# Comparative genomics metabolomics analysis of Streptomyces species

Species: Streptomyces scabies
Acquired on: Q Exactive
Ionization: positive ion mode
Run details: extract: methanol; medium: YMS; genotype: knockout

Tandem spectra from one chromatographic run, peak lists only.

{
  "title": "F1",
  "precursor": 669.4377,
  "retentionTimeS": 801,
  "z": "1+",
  "productMz": [93.0705,95.0861,107.0860,126.0558,224.0544,226.0693,244.0791,448.2757,454.2654,485.2884,486.2917,488.2721,586.4106,597.2402],
  "relInt": [3.3,4.7,4.5,3.2,3.1,6.2,14.9,5.0,5.7,41.4,100.0,4.7,4.1,7.8]
}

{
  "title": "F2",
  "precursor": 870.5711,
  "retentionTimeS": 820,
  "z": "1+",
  "productMz": [107.0863,149.0239,262.1778,273.1460,306.2050,331.1859,332.1891,335.2379,572.3867,627.4410,645.4526,688.4407,689.4421,801.5219],
  "relInt": [6.3,5.3,10.9,6.0,5.3,6.3,5.3,4.4,5.6,4.4,14.6,29.7,100.0,4.7]
}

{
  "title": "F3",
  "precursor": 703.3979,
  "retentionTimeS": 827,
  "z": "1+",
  "productMz": [359.2191,401.2324,413.1928,417.2619,445.2179,445.2622,459.2717,471.2348,503.2572,529.3499,571.3603,599.3924,641.4022,685.3918],
  "relInt": [42.1,11.2,14.4,76.6,17.6,10.0,42.3,9.7,44.7,9.0,8.2,100.0,82.1,95.1]
}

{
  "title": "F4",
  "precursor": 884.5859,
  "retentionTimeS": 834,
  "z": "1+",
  "productMz": [276.1933,320.2180,331.1898,378.2636,406.2928,407.2982,575.4066,587.4094,658.4671,659.4677,702.4545,703.4581,753.5536,815.5487],
  "relInt": [10.6,6.7,3.8,4.9,15.0,10.9,5.7,6.0,5.0,14.8,29.0,100.0,3.9,4.9]
}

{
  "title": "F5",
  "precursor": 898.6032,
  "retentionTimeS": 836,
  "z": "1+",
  "productMz": [107.0865,179.0326,336.2150,350.2309,361.2358,406.2927,407.2967,420.3088,421.3115,422.3178,441.3003,473.3251,543.3668,718.4507],
  "relInt": [6.3,5.8,9.9,14.9,24.5,100.0,12.3,38.7,45.5,28.5,8.8,13.4,34.5,44.1]
}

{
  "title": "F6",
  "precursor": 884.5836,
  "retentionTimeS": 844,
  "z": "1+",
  "productMz": [95.0861,273.1467,276.1928,320.2202,331.1876,348.2499,392.2789,406.2928,407.2962,587.4093,658.4584,659.4677,702.4545,703.4584],
  "relInt": [8.3,5.5,11.4,7.5,5.7,5.5,4.8,31.7,24.7,7.6,4.4,15.2,27.5,100.0]
}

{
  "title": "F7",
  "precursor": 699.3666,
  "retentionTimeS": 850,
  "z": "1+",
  "productMz": [457.2523,474.2572,475.2591,501.2832,515.2985,518.2426,519.2458,597.3781,599.3401,639.3862,657.3905,660.2909,669.3849,683.3734],
  "relInt": [9.4,9.9,15.8,18.4,51.9,12.7,23.9,12.8,8.9,25.3,16.0,100.0,16.4,11.0]
}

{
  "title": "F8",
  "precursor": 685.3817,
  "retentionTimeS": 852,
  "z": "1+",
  "productMz": [359.2187,417.2623,459.2747,471.2349,501.2823,503.2621,579.3282,581.3816,599.4010,623.3920,635.3548,641.4026,653.3659,667.3821],
  "relInt": [19.6,29.8,16.5,13.9,100.0,34.5,11.8,34.7,32.9,50.1,14.0,30.2,43.2,36.1]
}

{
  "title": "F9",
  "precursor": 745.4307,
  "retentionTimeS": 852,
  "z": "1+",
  "productMz": [81.0705,89.0603,133.0859,138.0551,204.0866,417.2607,418.2646,459.2696,501.2821,502.2854,642.4029,684.4091,714.4091,728.3991],
  "relInt": [2.8,9.3,4.3,4.0,2.8,4.8,2.8,3.3,52.7,100.0,6.1,6.9,4.5,5.5]
}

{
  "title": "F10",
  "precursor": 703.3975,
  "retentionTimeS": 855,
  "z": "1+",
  "productMz": [205.0472,359.2192,401.2316,413.1934,417.2620,445.2201,459.2720,471.2357,503.2615,517.2769,599.3931,641.4022,653.3643,685.3923],
  "relInt": [8.9,46.0,12.6,13.5,78.2,26.6,39.1,13.2,48.5,16.3,99.5,78.0,7.8,100.0]
}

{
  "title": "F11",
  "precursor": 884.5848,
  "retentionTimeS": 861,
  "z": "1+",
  "productMz": [79.0549,95.0859,107.0867,119.0858,120.1146,246.9618,331.2836,402.4601,406.2919,407.2950,434.2849,501.2836,502.2887,703.4569],
  "relInt": [32.1,40.2,31.8,42.1,30.4,32.2,34.3,31.8,91.7,49.2,42.9,77.3,64.8,100.0]
}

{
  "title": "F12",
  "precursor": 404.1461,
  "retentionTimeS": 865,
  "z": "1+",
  "productMz": [74.0243,81.0705,95.0862,97.0655,135.1171,136.0371,153.0549,166.0534,172.2061,257.0558,263.1392,342.1675,360.2515,404.1471],
  "relInt": [13.2,9.8,8.1,14.0,7.7,9.1,6.9,16.8,9.5,7.6,11.4,13.7,6.9,100.0]
}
